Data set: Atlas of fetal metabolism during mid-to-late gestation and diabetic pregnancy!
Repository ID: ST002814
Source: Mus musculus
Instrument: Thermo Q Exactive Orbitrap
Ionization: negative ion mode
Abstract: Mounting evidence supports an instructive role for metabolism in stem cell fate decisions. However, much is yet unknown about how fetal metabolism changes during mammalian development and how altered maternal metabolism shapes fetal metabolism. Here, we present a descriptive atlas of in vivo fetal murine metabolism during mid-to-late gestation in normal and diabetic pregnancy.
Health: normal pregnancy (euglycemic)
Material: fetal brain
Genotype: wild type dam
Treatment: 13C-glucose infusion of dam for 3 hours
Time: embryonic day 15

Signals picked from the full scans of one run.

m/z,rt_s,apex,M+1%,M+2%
95.004,1406,2.3e4,-,-
166.060,1406,1.4e4,-,-
184.943,1406,1.3e4,-,-
184.977,1406,1.2e4,-,-
184.937,1410,6.6e4,-,-
184.986,1410,4.6e4,-,-
94.989,1410,3.0e4,-,-
182.941,1410,1.8e4,-,-
184.994,1410,1.2e4,-,-
182.987,1413,1.3e5,-,-
396.025,1413,4.3e4,-,-
79.956,1413,2.4e4,-,-
116.933,1413,2.2e4,-,-
398.020,1413,2.2e4,-,-
183.029,1417,1.4e5,-,-
185.028,1417,4.7e4,-,-
95.004,1417,3.3e4,-,-
124.006,1417,2.7e4,-,-
166.109,1417,2.0e4,-,-
306.076,1417,1.8e4,-,-
200.911,1424,1.4e4,-,-
185.056,1424,1.3e4,-,-
186.932,1428,2.2e4,-,-
94.976,1428,2.0e4,-,-
183.027,1431,1.4e5,-,-
141.936,1431,1.4e4,-,-
182.993,1435,6.9e4,-,-
380.905,1435,4.6e4,-,-
94.969,1435,3.5e4,-,-
136.941,1435,1.3e4,-,-
182.934,1438,1.3e5,-,-
109.003,1438,1.4e4,-,-
182.936,1442,1.6e5,-,-
182.955,1442,1.4e5,-,-
374.043,1442,1.5e4,-,-
94.992,1446,9.4e4,-,-
137.026,1446,3.3e4,-,-
94.955,1446,2.9e4,-,-
109.941,1446,1.5e4,-,-
184.893,1449,4.4e4,-,-
248.581,1449,1.3e4,-,-
379.908,1453,2.4e4,-,-
77.013,1453,1.7e4,-,-
439.874,1453,1.4e4,-,-
94.982,1456,1.6e4,-,-
424.912,1456,1.4e4,-,-
213.014,1464,1.5e4,-,-
184.986,1467,4.0e4,-,-
166.075,1467,1.9e4,-,-
169.086,1467,1.5e4,-,-
184.929,1471,2.9e4,-,-
182.979,1474,3.8e4,-,-
440.871,1474,2.7e4,37,-
183.030,1478,1.4e5,-,-
95.004,1478,2.5e4,-,-
182.991,1482,1.5e5,-,-
184.988,1482,5.1e4,-,-
166.077,1482,2.3e4,-,-
94.955,1482,2.1e4,-,-
167.052,1486,1.9e4,-,-
182.895,1489,6.6e4,-,-
182.996,1489,5.0e4,-,-
94.992,1489,4.2e4,-,-
381.904,1489,1.3e4,-,-
184.994,1489,1.3e4,-,-
302.927,1493,3.5e4,-,-
183.026,1496,1.1e5,-,-
182.984,1496,1.7e4,-,-
91.030,1496,1.2e4,-,-
182.899,1500,1.1e5,-,-
346.934,1504,1.3e4,-,-
184.931,1507,4.4e4,-,-
185.026,1507,4.4e4,-,-
166.028,1507,2.0e4,-,-
166.044,1507,1.2e4,-,-
182.996,1511,3.5e4,-,-
182.925,1511,2.3e4,-,-
182.955,1514,1.4e5,-,-
182.956,1514,1.4e5,-,-
184.951,1514,4.7e4,-,-
77.013,1514,1.5e4,-,-
182.979,1521,3.5e4,-,-
79.956,1521,2.6e4,-,-
166.060,1521,1.8e4,-,-
94.992,1525,4.0e4,-,-
109.003,1529,1.5e4,-,-
165.997,1532,1.8e4,-,-
166.111,1536,1.9e4,-,-
79.956,1540,2.5e4,-,-
167.052,1543,1.9e4,-,-
183.028,1550,1.4e5,-,-
185.026,1550,4.3e4,-,-
182.956,1554,1.3e5,-,-
182.894,1554,5.3e4,-,-
166.109,1554,2.5e4,-,-
182.938,1558,1.1e5,-,-
94.955,1558,1.4e4,-,-
94.970,1558,1.3e4,-,-
182.943,1561,3.2e4,-,-
185.028,1565,5.3e4,-,-
183.030,1569,1.5e5,-,-
167.052,1569,2.0e4,-,-
184.988,1572,5.1e4,-,-
182.980,1572,3.8e4,-,-
166.076,1572,2.5e4,-,-
77.013,1572,1.9e4,-,-
106.040,1572,1.4e4,-,-
166.045,1576,2.0e4,-,-
79.956,1579,2.6e4,-,-
166.060,1579,1.9e4,-,-
184.994,1579,1.4e4,-,-
182.991,1583,1.5e5,-,-
182.997,1583,4.2e4,-,-
182.946,1583,3.7e4,-,-
182.930,1586,4.9e4,-,-
169.086,1586,1.4e4,-,-
167.052,1590,1.9e4,-,-
184.923,1597,1.2e4,-,-
182.933,1601,8.7e4,-,-
184.953,1601,4.1e4,-,-
184.930,1601,2.7e4,-,-
182.987,1604,1.2e5,-,-
184.894,1604,3.9e4,-,-
94.992,1604,2.7e4,-,-
182.936,1608,1.7e5,-,-
166.029,1608,2.6e4,-,-
184.971,1608,1.4e4,-,-
95.004,1608,1.2e4,-,-
183.000,1615,2.5e4,-,-
167.052,1615,1.9e4,-,-
183.030,1625,1.2e5,-,-
166.047,1625,1.8e4,-,-
182.947,1629,3.5e4,-,-
184.952,1632,4.4e4,-,-
182.983,1647,2.3e4,-,-
169.086,1647,1.4e4,-,-
94.991,1650,2.3e4,-,-
167.052,1650,1.6e4,-,-
183.032,1657,1.9e4,-,-
87.044,1664,1.1e5,-,-
166.076,1671,2.8e4,-,-
